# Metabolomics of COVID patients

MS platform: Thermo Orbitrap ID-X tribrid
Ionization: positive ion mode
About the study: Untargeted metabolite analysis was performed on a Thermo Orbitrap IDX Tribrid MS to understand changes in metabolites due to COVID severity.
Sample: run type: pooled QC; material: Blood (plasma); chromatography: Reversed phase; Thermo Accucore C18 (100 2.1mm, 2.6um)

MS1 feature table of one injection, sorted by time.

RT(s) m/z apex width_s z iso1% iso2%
809 158.096 1.8e5 40 - - -
811 102.009 1.4e6 4 - - -
811 120.102 1.4e6 22 - - -
811 134.997 9.1e5 91 - - -
811 258.995 8.4e5 79 - - -
811 372.268 2.2e5 5 - - -
811 101.010 1.8e5 7 - - -
811 704.578 1.7e5 17 - - -
812 209.078 3.4e5 64 - - -
812 88.991 2.9e5 41 - - -
812 410.762 1.5e6 24 - - -
812 166.985 1.4e6 158 - - -
813 149.012 1.6e6 49 - - -
813 703.574 3.7e5 21 - - -
814 191.068 2.1e5 38 - - -
814 307.169 1.8e6 93 - - -
814 371.264 1.5e6 20 - - -
814 127.956 2.3e5 133 - - -
814 295.115 2.0e5 131 - - -
815 183.102 1.7e5 8 - - -
816 130.159 6.1e5 154 - - -
816 173.536 2.5e5 5 - - -
816 371.766 5.9e5 19 - - -
816 379.289 2.1e5 20 2 69 -
817 157.084 1.9e5 10 - - -
817 363.276 1.7e5 9 - - -
817 275.044 4.5e5 113 - - -
817 411.765 2.3e5 17 - - -
818 139.075 1.6e5 16 - - -
819 161.030 2.0e5 101 - - -
819 191.972 1.7e5 129 - - -
819 73.065 9.4e5 9 - - -
819 411.263 7.3e5 20 - - -
820 102.009 1.6e6 8 - - -
820 84.961 5.7e5 6 - - -
820 385.754 1.7e5 8 2 61 -
821 235.049 1.8e5 80 - - -
822 102.970 6.1e5 84 - - -
822 105.040 8.9e5 19 - - -
822 402.773 4.0e5 18 2 65 -
